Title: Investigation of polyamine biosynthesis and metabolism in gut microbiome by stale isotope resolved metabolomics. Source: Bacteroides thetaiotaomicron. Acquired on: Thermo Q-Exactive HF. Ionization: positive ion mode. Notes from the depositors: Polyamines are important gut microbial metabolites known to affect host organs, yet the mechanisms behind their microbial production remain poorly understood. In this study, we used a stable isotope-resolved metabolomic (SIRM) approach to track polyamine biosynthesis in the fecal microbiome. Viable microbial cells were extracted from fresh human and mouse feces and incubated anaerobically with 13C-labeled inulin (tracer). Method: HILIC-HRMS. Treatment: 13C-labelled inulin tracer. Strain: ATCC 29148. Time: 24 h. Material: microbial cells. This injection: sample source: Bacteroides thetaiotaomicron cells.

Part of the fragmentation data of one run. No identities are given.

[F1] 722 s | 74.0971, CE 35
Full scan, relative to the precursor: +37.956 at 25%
74.0971	100
66.0001	2
65.2784	2
58.9157	2
56.0502	4
54.2409	2

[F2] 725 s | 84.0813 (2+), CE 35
135.3224	2
119.5945	2
113.2580	2
84.0813	100
76.8574	2
76.8283	2
76.6642	2
70.5793	2
68.0251	2
65.2358	2
65.2129	2
65.1532	2
65.0539	1
62.7284	2
60.3299	2
58.8093	1
58.3788	2
56.0503	13
52.9751	2

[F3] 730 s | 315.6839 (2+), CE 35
387.2028	16
369.1922	25
315.6844	24
257.0742	21
244.1661	39
240.1341	19
225.0430	21
222.1232	19
212.0952	75
182.0431	18
175.1192	17
165.1387	13
147.1128	33
130.0865	22
129.1025	96
120.0812	25
116.0712	15
84.0814	100
84.0451	23
72.0816	15
70.0658	100
60.3013	12

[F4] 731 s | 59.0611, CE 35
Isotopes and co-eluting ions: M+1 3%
59.0612	100

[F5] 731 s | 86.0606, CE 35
86.0607	100
75.9774	11
69.0343	52
59.9060	13
59.8918	10

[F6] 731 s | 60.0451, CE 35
60.0816	1
60.0645	4
60.0582	1
60.0564	5
60.0452	9
59.0612	100

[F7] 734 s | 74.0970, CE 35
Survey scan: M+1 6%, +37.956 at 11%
74.0971	100
67.7991	2
67.7653	3
65.2255	2
65.1562	2
60.4054	2
56.0503	7

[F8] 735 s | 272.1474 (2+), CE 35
544.0822	19
415.1935	23
408.1500	17
304.8775	38
272.1497	68
268.1404	32
240.1454	20
213.0875	18
204.5949	36
181.1335	46
175.1190	24
137.2442	18
129.1023	44
89.0424	28
86.0969	21
84.0814	100
84.0450	24
70.5456	19
70.4360	18
70.0658	49
67.8529	17
64.1428	16

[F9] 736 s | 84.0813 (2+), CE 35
138.7078	2
125.4913	2
94.1454	2
88.5917	2
84.0814	100
80.2122	3
78.4078	2
76.6567	3
67.9664	2
67.9330	2
67.9186	2
67.0549	2
65.3685	2
65.1814	2
59.1066	2
58.8990	2
58.5898	2
58.3381	2
56.0503	14
55.0550	3
54.0662	2

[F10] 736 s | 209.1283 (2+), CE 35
304.8774	1
290.1451	1
209.1284	100
206.4545	1
181.1335	8
175.1189	1
164.0706	3
154.0738	2
153.0658	2
129.1026	1
126.0745	1
125.0710	20
112.0760	1
98.6522	1
84.0814	9
79.9233	1
76.6530	1
70.0658	6
67.6517	1
65.0002	1
64.8452	1
62.3925	1

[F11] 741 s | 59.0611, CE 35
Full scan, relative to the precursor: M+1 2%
59.0611	100

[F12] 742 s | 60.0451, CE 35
60.0815	1
60.0645	3
60.0564	5
60.0452	9
59.0611	100

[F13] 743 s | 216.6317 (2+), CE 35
315.5619	7
304.8683	7
304.1616	35
286.1513	9
208.1185	8
181.0967	7
175.1189	24
172.0601	7
170.0269	8
130.0864	8
129.1025	9
117.1111	7
116.0709	7
112.0869	8
84.0814	100
84.0448	14
70.7444	9
70.0658	13
65.2687	8
60.5089	7
60.1313	7
52.1729	8

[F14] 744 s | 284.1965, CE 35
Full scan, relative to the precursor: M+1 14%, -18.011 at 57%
239.1389	100
238.0202	57
214.0820	33
196.1094	34
193.1336	76
172.9719	38
146.0271	64
130.8637	33
111.1499	33
110.0716	47
102.0560	32
100.0219	31
96.1078	47
84.0813	63
83.8867	32
80.0028	36
52.9805	38

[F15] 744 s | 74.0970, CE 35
74.0971	100
65.5264	2
65.2158	2
62.3381	2
62.3272	2
58.1092	2
56.9018	2
56.0984	2
56.0503	7
56.0288	2
56.0186	2
56.0165	2
54.8012	2
53.9233	2
50.3725	2
50.3660	2

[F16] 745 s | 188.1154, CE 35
183.1495	3
170.0634	15
165.1130	3
117.1026	2
88.0220	3
84.0451	5
72.0814	100

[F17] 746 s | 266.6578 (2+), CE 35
304.8830	18
304.8627	14
280.1683	10
249.0525	10
248.1129	88
230.1028	23
222.1688	18
221.1646	96
203.1581	22
203.1467	16
194.0812	10
175.1190	10
137.1072	37
130.0866	13
129.1024	29
128.0709	22
116.0710	17
112.0873	10
98.0604	12
84.0813	100
82.0658	10
70.0660	12

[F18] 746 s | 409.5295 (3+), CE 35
845.5244	40
810.2103	42
664.7502	43
607.8281	42
457.2885	44
398.5278	39
371.6955	86
337.7307	38
329.1929	84
328.8007	46
286.6623	48
213.0845	55
204.4398	48
173.8664	45
145.0970	81
139.4461	37
129.1024	100
127.9929	43
113.7984	41
86.0605	48

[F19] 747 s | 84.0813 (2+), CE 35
160.5585	3
93.0944	3
84.0813	100
76.7006	4
70.5862	3
67.7703	5
67.7551	3
67.6155	3
65.1381	3
65.1237	3
65.1069	3
60.9060	3
60.3319	4
60.1369	3
56.0503	16
54.4720	3

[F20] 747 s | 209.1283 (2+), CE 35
209.1284	100
181.1334	7
175.1190	1
154.0737	3
153.0660	2
126.0742	1
125.0711	22
112.0759	1
98.0602	1
84.0813	7
70.0658	5

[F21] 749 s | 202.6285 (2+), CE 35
294.5297	8
289.2326	10
258.1446	18
194.1156	10
181.2396	8
164.9200	7
161.0964	10
147.1132	9
130.0869	8
129.1023	31
114.9455	7
106.0457	8
102.0554	8
95.0611	9
84.0813	100
72.0816	7
63.1654	6
62.5176	6
62.0417	6
60.3508	6

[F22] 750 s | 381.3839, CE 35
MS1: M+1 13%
198.1768	32
194.9223	30
193.1666	32
129.1025	76
129.0489	30
105.0667	28
102.0551	46
101.9057	28
84.0813	100
84.0451	35
70.0658	50

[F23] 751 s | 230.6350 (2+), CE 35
441.7068	19
423.0099	19
304.8826	30
304.8630	25
304.1616	48
269.8128	18
230.6346	87
213.1487	22
212.1032	46
203.3873	53
203.3772	26
201.1111	16
175.1191	71
156.0668	17
138.0545	25
115.0867	20
112.0873	24
84.0812	30
80.0255	19
77.2752	17
70.0658	100
60.0563	40

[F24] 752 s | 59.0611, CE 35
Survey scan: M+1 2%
59.0611	100
58.0658	1

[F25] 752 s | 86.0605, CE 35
86.0607	100
79.9836	14
69.0342	43
68.0502	15
65.0725	12

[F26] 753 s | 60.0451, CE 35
60.0815	1
60.0644	4
60.0564	5
60.0451	9
59.0611	100

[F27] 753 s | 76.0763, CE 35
76.0765	9
70.5100	6
70.4336	6
67.6732	6
65.1713	5
65.1226	7
65.1199	7
60.3558	6
60.3128	8
59.9017	6
58.0659	100
55.0765	7
51.1762	6

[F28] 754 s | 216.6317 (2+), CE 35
304.1615	30
286.1518	10
269.1243	5
216.6320	6
208.1187	10
199.1080	5
175.1190	20
165.3662	5
157.1082	6
153.1024	5
130.0865	10
129.1024	14
112.0872	11
102.0556	6
85.0654	6
84.0814	100
84.0450	12
70.0659	19
65.4387	5
60.2874	5
56.2353	5
54.2578	5

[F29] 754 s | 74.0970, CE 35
74.0971	100
70.6668	2
67.8058	2
67.7390	2
67.7088	2
67.7017	2
65.2222	2
65.1741	2
65.1678	2
65.1088	2
62.6414	2
62.5942	2
61.9238	2
60.2515	2
60.1253	2
58.1325	2
56.0502	5
51.4203	2

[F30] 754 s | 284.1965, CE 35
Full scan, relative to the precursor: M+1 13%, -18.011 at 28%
284.1972	85
239.1754	89
239.1390	100
238.0197	62
193.1339	86
117.8440	43
84.0813	59
70.0658	52
60.0871	44
60.0651	55
60.0119	48
59.9955	48
